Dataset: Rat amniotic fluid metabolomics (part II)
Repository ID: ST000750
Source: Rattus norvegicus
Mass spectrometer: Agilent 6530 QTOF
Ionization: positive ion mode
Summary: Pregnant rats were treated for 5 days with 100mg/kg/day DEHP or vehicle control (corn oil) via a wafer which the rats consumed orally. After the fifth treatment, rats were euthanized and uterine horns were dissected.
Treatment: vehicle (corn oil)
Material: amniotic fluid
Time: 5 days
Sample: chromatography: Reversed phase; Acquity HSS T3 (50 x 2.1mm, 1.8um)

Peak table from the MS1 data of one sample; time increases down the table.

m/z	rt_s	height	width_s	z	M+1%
97.981	1147	4.8e3	2	-	-
174.104	1147	3.2e3	5	-	-
192.181	1147	2.0e3	6	-	-
153.591	1148	6.2e3	5	2	22
145.086	1148	3.1e3	4	-	-
139.970	1150	2.0e3	8	-	-
140.992	1150	4.5e3	9	-	-
113.964	1151	4.7e3	474	-	-
151.036	1152	2.7e3	117	-	-
233.190	1152	3.5e3	5	-	-
144.983	1153	3.2e3	38	-	-
142.970	1154	5.1e3	49	-	-
299.162	1155	6.1e3	4	-	-
142.972	1155	4.2e3	5	-	-
253.172	1155	1.9e3	6	-	-
267.161	1156	5.6e3	2	-	-
168.983	1157	3.9e3	7	-	-
273.183	1158	4.7e3	7	1	25
299.200	1159	5.5e3	3	-	-
140.962	1160	2.4e3	7	-	-
293.208	1161	7.1e3	5	1	19
235.166	1163	2.5e3	7	-	-
194.594	1163	5.1e3	4	-	-
337.231	1163	2.2e3	4	-	-
86.960	1163	2.0e3	171	-	-
140.962	1165	2.9e3	3	-	-
275.645	1166	4.5e3	5	-	-
534.318	1166	2.2e3	5	-	-
512.337	1166	6.1e3	5	1	31
142.032	1167	2.6e3	4	-	-
727.185	1168	2.5e3	6	-	-
122.055	1168	1.9e3	31	-	-
726.989	1169	3.3e3	6	-	-
726.588	1170	3.6e3	6	1	22
726.788	1170	3.9e3	7	-	-
142.029	1171	2.4e3	3	-	-
319.225	1171	2.1e3	40	-	-
152.949	1171	1.9e3	5	-	-
273.181	1172	3.0e3	7	-	-
606.332	1173	9.3e3	5	1	37
289.177	1173	3.9e3	6	1	24
267.190	1173	3.6e3	7	1	20
140.962	1173	2.5e3	10	-	-
983.677	1173	2.2e3	3	-	-
597.330	1173	2.4e3	4	1	51
293.208	1174	6.8e3	5	1	23
325.206	1175	2.3e3	6	-	-
384.213	1175	2.1e3	6	-	-
253.213	1177	7.3e3	4	-	-
583.256	1177	6.2e3	6	1	38
291.195	1178	1.2e4	5	1	26
185.588	1178	3.1e3	5	2	32
613.266	1178	2.7e3	7	-	-
277.184	1178	2.6e3	6	-	-
178.581	1178	2.4e3	4	-	-
156.991	1178	2.8e3	85	-	-
393.161	1178	2.1e3	5	1	27
194.594	1178	1.9e3	5	-	-
479.338	1179	3.3e3	5	1	39
173.974	1179	2.0e3	40	-	-
347.181	1179	1.9e3	4	-	-
501.319	1180	3.9e3	5	1	34
337.235	1181	8.6e3	5	1	22
97.970	1182	4.6e3	174	-	-
325.201	1182	3.2e3	9	-	-
178.092	1184	6.7e3	3	-	-
258.280	1184	4.8e3	6	1	21
349.062	1184	3.1e3	5	-	-
253.213	1185	1.0e4	4	1	16
539.112	1187	2.2e3	11	1	37
179.589	1190	1.2e4	5	2	22
363.150	1190	4.2e3	5	1	20
358.171	1190	3.8e3	5	-	-
317.146	1190	3.1e3	5	-	-
296.223	1190	2.4e3	6	-	-
139.969	1190	2.2e3	7	-	-
57.071	1190	2.1e3	5	-	-
337.235	1191	9.3e3	5	1	23
257.108	1192	3.4e3	5	-	-
797.486	1192	2.1e3	4	-	-
252.128	1192	1.1e4	6	-	-
301.179	1192	1.0e4	7	-	-
299.122	1192	4.3e3	5	-	-
211.102	1192	3.4e3	7	-	-
311.130	1192	2.6e3	5	-	-
280.667	1192	2.0e3	6	-	-
691.445	1193	7.0e3	4	1	42
561.293	1193	2.2e3	5	1	41
613.287	1193	2.0e3	4	1	59
520.838	1193	7.9e3	4	2	77
445.333	1193	7.2e3	5	1	35
961.694	1193	5.2e3	4	1	64
624.317	1193	4.8e3	5	1	44
612.292	1193	3.4e3	6	-	-
774.490	1193	3.4e3	3	2	84
522.326	1193	2.9e3	4	1	35
740.495	1193	2.7e3	4	2	112
628.373	1193	2.3e3	2	2	63
321.694	1193	2.2e3	5	-	-
581.278	1193	2.1e3	5	-	-
